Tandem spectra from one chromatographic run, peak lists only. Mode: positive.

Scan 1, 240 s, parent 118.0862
115.5219 [205]
118.0874 [999]

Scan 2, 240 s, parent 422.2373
107.0511 [584]
127.0766 [584]
151.0771 [508]
173.1351 [508]
189.1153 [618]
196.1049 [449]
197.0833 [483]
227.1290 [923]
231.1938 [457]
243.1201 [999]
245.1430 [517]
247.1507 [440]
269.1396 [508]
311.0779 [466]
316.0872 [449]
348.1176 [677]
351.2588 [508]
386.2276 [440]
387.2065 [923]
388.1991 [796]
397.0540 [483]
402.7388 [457]

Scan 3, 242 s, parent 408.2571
108.0902 [244]
125.0967 [244]
139.0741 [292]
143.1118 [319]
157.0904 [632]
161.0947 [345]
162.0903 [287]
175.0998 [308]
203.1264 [617]
213.1132 [298]
213.1377 [276]
218.1470 [324]
220.1688 [266]
231.1183 [308]
272.1714 [276]
309.2189 [260]
327.0523 [276]
341.2345 [356]
347.2169 [303]
356.2128 [255]
371.2255 [298]
373.2167 [999]

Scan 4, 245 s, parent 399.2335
86.0672 [237]
99.0471 [213]
139.1138 [245]
151.1087 [225]
165.0854 [217]
173.1324 [229]
218.1057 [304]
261.1186 [209]
277.1459 [241]
297.1648 [162]
322.1667 [162]
322.8915 [217]
326.9946 [174]
334.2491 [178]
337.1682 [142]
352.2093 [284]
354.1969 [178]
381.2584 [225]
383.1432 [213]
397.1766 [154]
397.2281 [201]
399.2352 [999]

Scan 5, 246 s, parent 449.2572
103.0778 [555]
156.1176 [925]
177.1179 [592]
179.1449 [617]
189.1359 [999]
193.1209 [592]
198.2375 [555]
208.0803 [617]
229.1308 [900]
263.1624 [777]
294.2130 [605]
302.1769 [518]
333.1996 [592]
376.2598 [629]
412.2047 [555]
412.2410 [654]
415.2576 [962]
431.1985 [691]
431.2415 [851]
433.2361 [605]
433.9024 [752]
447.2155 [679]

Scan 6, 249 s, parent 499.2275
98.0998 [168]
211.1268 [200]
219.0611 [210]
234.1351 [214]
261.0770 [175]
261.1116 [999]
262.1147 [266]
262.1574 [245]
271.0967 [193]
272.0992 [196]
275.1970 [172]
318.0802 [249]
399.2477 [186]
400.1379 [196]
405.2401 [189]
406.8785 [189]
420.2596 [165]
445.3231 [193]
449.2120 [168]
463.1809 [172]
497.2952 [196]
497.3476 [189]

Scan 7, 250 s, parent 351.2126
98.0762 [517]
107.0861 [344]
117.0869 [103]
125.0210 [370]
169.1277 [594]
189.1333 [370]
215.1391 [388]
248.1299 [465]
255.1399 [276]
269.1755 [241]
283.0850 [344]
292.1742 [456]
293.1660 [465]
314.2133 [542]
315.1690 [396]
321.1936 [327]
332.1194 [422]
349.1607 [482]
349.2039 [999]

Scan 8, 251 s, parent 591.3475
131.0513 [107]
133.0856 [86]
151.0991 [118]
180.0908 [89]
191.0848 [140]
203.0838 [77]
232.9897 [97]
233.1297 [123]
259.0765 [86]
261.1123 [76]
278.1893 [999]
279.1912 [249]
280.7218 [99]
282.0457 [85]
289.0901 [77]
348.1028 [97]
385.1345 [85]
516.1066 [106]
524.6456 [86]
573.0792 [82]
573.2744 [79]
588.3126 [77]

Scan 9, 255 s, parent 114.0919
113.8401 [227]
114.0417 [186]
114.0924 [999]
114.1670 [130]

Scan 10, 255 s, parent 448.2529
84.0451 [729]
121.0412 [729]
139.0530 [777]
149.0972 [872]
171.0983 [761]
213.1145 [904]
224.1363 [714]
227.1223 [999]
242.1386 [634]
245.1392 [951]
289.1004 [777]
331.0588 [666]
357.0614 [650]
392.2441 [856]
410.2258 [698]
410.2741 [682]
411.2684 [777]
413.0814 [714]
424.1853 [729]
431.2526 [729]
436.7108 [793]
446.3322 [761]

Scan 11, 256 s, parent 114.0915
91.5443 [216]
114.0914 [999]

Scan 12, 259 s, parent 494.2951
109.1053 [568]
139.1139 [482]
153.0874 [448]
162.1865 [534]
164.1418 [431]
177.0598 [422]
189.1305 [422]
227.1302 [999]
228.9956 [439]
241.1497 [448]
253.1497 [586]
257.1570 [637]
267.1604 [422]
271.1491 [474]
299.2092 [560]
301.1724 [422]
344.1492 [413]
439.2235 [491]
453.0967 [456]
459.2489 [612]
476.1720 [525]
492.3116 [422]

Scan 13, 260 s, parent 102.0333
88.0222 [999]
97.0277 [475]
100.0388 [559]

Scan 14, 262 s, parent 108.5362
88.5076 [542]
89.9611 [307]
98.3736 [321]
98.5118 [999]
98.9442 [150]
108.5350 [457]

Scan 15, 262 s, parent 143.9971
79.0179 [370]
100.0328 [392]
111.0379 [999]
125.0965 [340]
140.0298 [311]
143.9954 [414]

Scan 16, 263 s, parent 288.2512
91.0561 [655]
95.0832 [643]
169.1622 [757]
179.0598 [608]
191.1067 [402]
210.1875 [700]
217.2054 [517]
222.2160 [804]
228.9232 [425]
233.2051 [471]
234.2141 [700]
235.2283 [551]
244.9740 [505]
248.0108 [551]
250.2134 [356]
252.2310 [999]
253.2223 [620]
254.2356 [448]
267.0693 [723]
268.8591 [391]
270.2462 [941]
271.9548 [367]

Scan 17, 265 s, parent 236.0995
85.0669 [426]
90.9783 [323]
163.0788 [375]
170.9838 [309]
194.9374 [529]
200.1482 [500]
213.0157 [455]
218.1447 [999]
219.1081 [309]
219.7441 [235]

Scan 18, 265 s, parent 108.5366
87.0048 [999]
90.9480 [879]
99.0135 [810]

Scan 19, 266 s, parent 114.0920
96.0796 [129]
114.0912 [999]

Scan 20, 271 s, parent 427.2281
101.0574 [284]
133.0651 [999]
133.0890 [451]
134.0678 [400]
135.0755 [767]
151.1430 [258]
155.0836 [380]
165.0880 [354]
199.1426 [342]
223.1283 [361]
231.1333 [322]
248.9227 [303]
285.1355 [277]
305.1353 [303]
309.1558 [322]
318.1262 [451]
336.2147 [258]
342.9698 [322]
375.2194 [309]
408.2187 [406]
425.2117 [567]
425.2500 [290]

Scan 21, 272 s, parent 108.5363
96.0121 [566]
98.0151 [999]
98.5111 [865]
99.5285 [425]

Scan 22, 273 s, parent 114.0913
91.5445 [224]
114.0923 [999]

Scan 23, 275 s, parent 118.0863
90.9670 [344]
118.0875 [999]

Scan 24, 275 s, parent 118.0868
81.0703 [163]
90.3613 [131]
90.5276 [131]
118.0880 [999]

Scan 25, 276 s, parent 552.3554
134.9947 [296]
141.0880 [258]
164.9628 [307]
165.1314 [263]
199.1233 [307]
221.0929 [252]
223.1372 [280]
270.9788 [329]
281.1682 [291]
282.0957 [296]
295.1822 [269]
296.1496 [274]
308.2209 [357]
351.1917 [258]
359.1565 [302]
399.0767 [274]
401.2241 [395]
414.8972 [307]
425.1476 [269]
485.1654 [379]
533.2913 [335]
552.3492 [999]

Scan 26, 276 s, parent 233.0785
108.0922 [907]
118.0849 [799]
158.0661 [999]
189.0375 [538]
193.8288 [722]
197.0219 [461]
215.1273 [738]
216.8979 [938]
222.1287 [799]

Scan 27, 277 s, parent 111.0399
87.0077 [999]
88.0202 [552]
96.0079 [624]
97.0276 [562]

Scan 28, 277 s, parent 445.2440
101.0594 [620]
105.9350 [629]
113.0587 [555]
114.9776 [453]
122.1129 [574]
132.1138 [509]
137.1094 [647]
139.0763 [537]
143.0689 [472]
197.0721 [509]
207.1236 [481]
234.0650 [472]
239.1244 [999]
316.9430 [481]
333.1996 [574]
346.2358 [481]
393.2287 [462]
398.0369 [509]
411.2414 [453]
414.9174 [555]
427.2280 [444]
443.2597 [740]

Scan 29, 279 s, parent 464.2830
92.1043 [517]
109.1032 [440]
123.0505 [538]
171.0981 [314]
221.1195 [447]
227.1212 [496]
235.0849 [440]
241.1470 [321]
241.1847 [461]
249.1108 [363]
259.1545 [398]
263.0624 [349]
277.0731 [356]
277.1558 [370]
295.1650 [321]
317.1978 [377]
363.1155 [335]
381.2156 [349]
409.3159 [447]
415.2940 [412]
429.2529 [999]
441.9646 [342]

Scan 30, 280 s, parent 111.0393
77.9980 [784]
79.0161 [683]
79.0797 [619]
87.0011 [493]
87.0344 [430]
88.0273 [999]
96.0090 [708]
97.0309 [835]
99.0161 [771]
99.0352 [847]
100.0169 [746]
100.0308 [936]
100.8856 [278]
106.0332 [746]

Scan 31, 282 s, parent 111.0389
90.0064 [371]
90.8855 [561]
96.0082 [578]
99.0142 [999]

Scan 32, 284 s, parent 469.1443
113.1011 [359]
120.9909 [314]
140.0671 [258]
185.1304 [320]
221.1463 [230]
233.1537 [236]
241.0818 [225]
250.1884 [270]
329.2455 [337]
349.9337 [270]
367.2414 [253]
381.2470 [292]
393.2250 [281]
406.2653 [225]
410.2660 [270]
419.2333 [342]
433.2901 [270]
436.2372 [241]
450.2829 [236]
467.1899 [247]
467.2622 [230]
469.1422 [999]

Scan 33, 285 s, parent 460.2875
118.0893 [303]
167.1069 [282]
169.1225 [282]
197.1140 [296]
240.2257 [999]
253.1117 [565]
287.8410 [365]
291.1761 [276]
306.1365 [282]
307.1181 [331]
313.2134 [317]
330.1515 [289]
343.2989 [413]
365.2800 [379]
389.2693 [331]
392.2401 [289]
405.1801 [289]
415.1971 [427]
427.2245 [262]
427.2574 [317]
442.2033 [379]
445.2099 [303]

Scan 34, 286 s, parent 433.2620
83.0494 [746]
121.0347 [813]
134.1002 [706]
140.0511 [826]
159.9714 [693]
171.1009 [679]
191.1454 [706]
212.1609 [839]
229.1130 [853]
245.1454 [999]
267.2581 [879]
279.2418 [693]
283.1755 [919]
304.1572 [719]
307.2681 [719]
311.3131 [972]
332.2355 [693]
365.0201 [666]
394.9655 [719]
415.2451 [679]
431.1990 [746]
433.2572 [906]

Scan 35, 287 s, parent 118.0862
113.9611 [153]
118.0882 [999]

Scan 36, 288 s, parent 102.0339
79.0197 [999]
88.0183 [488]
97.0277 [496]

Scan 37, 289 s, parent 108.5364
90.5257 [651]
98.0151 [392]
98.5109 [999]
106.5231 [500]

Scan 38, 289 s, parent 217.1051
163.1525 [671]
165.1212 [999]

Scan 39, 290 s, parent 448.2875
93.0722 [602]
113.1010 [646]
123.1145 [793]
129.0517 [661]
143.1070 [778]
172.1060 [749]
187.1264 [764]
206.1521 [573]
212.0420 [617]
225.1551 [999]
245.1323 [793]
257.1825 [749]
261.0995 [690]
267.0954 [822]
383.2874 [793]
413.1337 [822]
413.2504 [734]
415.2740 [954]
429.2236 [617]
432.2354 [690]
438.3073 [881]
445.2643 [984]

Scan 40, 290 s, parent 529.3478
99.0452 [565]
125.0966 [618]
127.0788 [999]
177.1656 [894]
183.0965 [592]
273.1930 [855]
277.1427 [644]
277.2122 [644]
295.1925 [605]
313.2450 [631]
327.1494 [697]
368.4080 [762]
372.9165 [657]
440.8038 [579]
452.8808 [565]
461.1337 [749]
470.2756 [552]
493.1808 [657]
494.3116 [802]
495.1960 [855]
511.3687 [592]
529.3517 [618]

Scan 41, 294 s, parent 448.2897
123.1189 [347]
124.1202 [333]
133.0638 [999]
148.0503 [387]
179.1157 [401]
221.0782 [360]
227.0621 [367]
235.2192 [428]
243.1583 [401]
243.8366 [380]
245.1302 [367]
280.1591 [367]
300.9101 [394]
310.9727 [326]
328.0596 [462]
334.9583 [428]
338.1092 [394]
364.9818 [353]
389.2495 [387]
402.9701 [428]
422.9657 [326]
433.3561 [394]

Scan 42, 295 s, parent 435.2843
95.0600 [540]
98.9878 [367]
203.1517 [826]
209.1168 [479]
217.1087 [438]
221.1136 [449]
233.2051 [408]
236.9235 [449]
247.1226 [418]
251.1293 [449]
260.0821 [510]
263.0528 [438]
277.1757 [418]
319.1730 [632]
330.1440 [520]
344.2227 [560]
366.2057 [398]
384.1245 [571]
390.8512 [438]
399.1720 [479]
433.2202 [530]
435.2855 [999]

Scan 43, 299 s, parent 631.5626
83.0512 [240]
167.1043 [240]
214.2128 [260]
227.1324 [223]
228.1510 [199]
230.1522 [256]
233.1172 [211]
250.2510 [215]
260.2340 [215]
280.2616 [487]
281.2570 [268]
298.2776 [296]
298.8825 [300]
316.2834 [999]
316.3312 [268]
317.9597 [240]
433.2156 [207]
434.2340 [211]
467.2371 [284]
511.2497 [227]
578.3500 [215]
614.2244 [240]

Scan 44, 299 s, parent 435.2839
93.0454 [125]
102.0913 [87]
107.0511 [123]
121.0368 [99]
139.0517 [426]
139.0788 [109]
173.1038 [89]
175.1552 [95]
178.8844 [139]
214.0559 [97]
233.0809 [89]
262.2573 [83]
271.1263 [111]
313.2029 [93]
375.1043 [117]
375.2198 [89]
379.3011 [105]
391.7522 [139]
400.2773 [115]
403.1181 [99]
417.2617 [97]
435.2863 [999]

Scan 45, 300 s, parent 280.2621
123.1190 [188]
149.0268 [261]
167.0813 [194]
192.0837 [288]
193.0493 [220]
195.1430 [225]
198.0110 [293]
218.0766 [256]
220.9335 [183]
235.9822 [199]
249.2366 [183]
250.2451 [309]
262.2541 [403]
278.2461 [282]
280.2598 [999]

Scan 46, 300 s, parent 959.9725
179.0573 [313]
260.9487 [325]
280.2592 [325]
302.1704 [362]
319.1840 [319]
326.1902 [349]
337.2072 [306]
338.0729 [294]
341.2200 [306]
425.2505 [319]
532.9980 [331]
534.2195 [405]
550.6228 [337]
608.3463 [306]
616.2612 [306]
625.0668 [319]
643.9244 [288]
721.2493 [313]
778.2910 [306]
839.7541 [349]
909.5203 [411]
959.9641 [999]

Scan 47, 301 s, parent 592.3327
165.0855 [430]
185.1114 [430]
200.2355 [423]
227.1332 [489]
258.1398 [445]
292.0281 [408]
332.1229 [416]
335.1440 [387]
383.2057 [904]
384.2104 [394]
386.2003 [460]
387.2053 [554]
399.2317 [445]
401.2240 [999]
401.3198 [561]
440.2656 [416]
471.3023 [445]
485.1393 [438]
518.7972 [503]
557.2986 [554]
557.3058 [700]
557.3696 [489]

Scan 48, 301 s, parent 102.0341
88.0239 [673]
90.5239 [347]
91.5424 [534]
97.0285 [777]
99.5329 [999]

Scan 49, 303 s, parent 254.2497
75.9938 [127]
85.0999 [299]
133.9712 [29]
135.0432 [181]
145.0972 [225]
163.0763 [279]
176.9698 [313]
194.9819 [225]
195.9379 [147]
196.0186 [122]
224.2343 [206]
234.8717 [132]
234.9438 [304]
235.1338 [529]
236.2478 [240]
237.1837 [211]
237.2143 [176]
239.1564 [284]
243.1201 [260]
254.2463 [999]

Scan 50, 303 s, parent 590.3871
227.1219 [580]
241.0415 [446]
245.1378 [518]
319.2015 [490]
331.2323 [508]
343.1062 [428]
345.2489 [571]
363.1157 [419]
385.1500 [526]
399.2067 [562]
414.2294 [508]
423.3093 [589]
439.2621 [553]
521.3517 [464]
533.9159 [526]
537.3758 [999]
540.3430 [508]
542.1328 [544]
553.2004 [500]
575.2941 [508]
587.4449 [598]
588.4427 [571]

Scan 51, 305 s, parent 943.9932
179.1077 [261]
205.0205 [215]
253.1496 [211]
297.0706 [247]
336.2950 [252]
337.2289 [275]
419.0988 [293]
421.1524 [270]
440.1154 [211]
454.2059 [211]
460.1566 [215]
480.2693 [225]
535.5570 [247]
569.3541 [215]
616.7592 [293]
745.7885 [316]
790.7852 [293]
842.3363 [234]
846.5187 [266]
847.5601 [229]
873.4865 [211]
943.9808 [999]

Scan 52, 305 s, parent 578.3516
125.0966 [404]
132.9698 [411]
171.1028 [404]
175.0978 [397]
189.1155 [411]
202.9932 [397]
227.1260 [822]
245.1358 [496]
263.1109 [390]
281.1849 [376]
320.0474 [418]
355.2125 [432]
373.2207 [539]
387.2010 [383]
387.2421 [800]
401.2163 [404]
433.3769 [581]
525.2994 [539]
540.7867 [432]
543.3105 [999]
544.3300 [843]
561.3267 [602]

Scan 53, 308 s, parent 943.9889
91.0542 [249]
99.0412 [178]
197.1167 [191]
268.9568 [262]
335.0383 [204]
401.2080 [191]
433.0167 [209]
467.1250 [195]
581.1880 [222]
611.1633 [222]
661.5983 [311]
671.2616 [200]
685.3181 [195]
687.3596 [191]
744.9089 [182]
791.7690 [226]
806.3965 [195]
825.2360 [204]
826.9615 [182]
898.9744 [226]
905.3394 [195]
943.9934 [999]

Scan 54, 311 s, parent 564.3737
97.1099 [403]
171.1015 [999]
218.1587 [449]
223.2442 [496]
282.9445 [596]
336.2549 [356]
339.7159 [380]
365.2516 [441]
369.2245 [867]
379.2815 [472]
387.2357 [449]
408.0783 [410]
427.2860 [387]
509.3635 [782]
511.3305 [410]
527.3401 [395]
529.0763 [426]
532.3324 [403]
539.9088 [364]
547.2875 [403]
547.3417 [953]
562.3414 [395]

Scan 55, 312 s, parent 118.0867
118.0876 [999]

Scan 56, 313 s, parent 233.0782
146.0423 [505]
171.9235 [517]
198.0809 [436]
233.0785 [999]

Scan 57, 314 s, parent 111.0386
87.0048 [900]
88.0239 [411]
97.0327 [999]
97.0472 [142]
99.0115 [496]
99.1104 [205]
105.0204 [390]

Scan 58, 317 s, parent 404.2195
110.0626 [271]
129.0517 [231]
145.0972 [305]
167.1094 [261]
175.0171 [379]
225.1581 [364]
228.8782 [300]
231.1333 [325]
237.1194 [241]
245.2324 [276]
271.2309 [231]
277.1461 [310]
277.2189 [231]
331.1376 [256]
337.0902 [280]
358.3170 [226]
362.2374 [266]
369.0569 [236]
371.1718 [226]
380.8472 [246]
387.1967 [999]
388.1958 [468]

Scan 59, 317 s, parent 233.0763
121.0674 [420]
121.1002 [470]
133.1028 [554]
158.0786 [361]
173.0801 [411]
217.1029 [386]
233.0762 [999]

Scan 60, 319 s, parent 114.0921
102.5135 [264]
114.0911 [999]

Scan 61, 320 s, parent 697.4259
181.0472 [258]
206.0779 [244]
286.2748 [320]
305.2085 [275]
314.0865 [258]
315.1620 [346]
340.2438 [253]
348.1028 [240]
349.1904 [249]
373.1892 [231]
398.8903 [235]
410.2659 [231]
415.7158 [240]
457.1128 [240]
463.3050 [262]
470.2111 [226]
471.2894 [284]
626.4142 [244]
631.3546 [235]
645.4384 [235]
695.3975 [253]
697.4175 [999]

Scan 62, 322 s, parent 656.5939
132.9515 [121]
143.1070 [93]
163.1099 [115]
184.1147 [89]
227.1291 [241]
242.0364 [115]
250.2449 [115]
268.2634 [999]
269.2662 [225]
269.3059 [108]
371.3275 [414]
372.3303 [332]
393.3344 [106]
401.2799 [137]
415.2383 [137]
438.2116 [119]
449.3130 [89]
555.2736 [89]
620.3289 [115]
641.3840 [97]
654.3576 [87]
655.0850 [117]

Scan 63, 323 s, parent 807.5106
269.2667 [213]
290.2457 [221]
320.2714 [243]
393.3068 [999]
394.3109 [460]
394.3490 [235]
397.2560 [213]
437.1717 [204]
437.2008 [426]
437.2590 [291]
441.0249 [204]
443.2487 [195]
527.3217 [269]
530.8655 [200]
540.1257 [269]
560.0477 [265]
685.2349 [252]
691.2585 [221]
707.2441 [204]
735.4497 [209]
741.3053 [278]
792.4182 [235]

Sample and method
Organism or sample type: Homo sapiens
MS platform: maXis
Material: skin swab, Foot
Time: week 5.5
Treatment: common beauty products applied
Method: C18 positive ESI, maXis Q-TOF
Clinical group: healthy
Dataset: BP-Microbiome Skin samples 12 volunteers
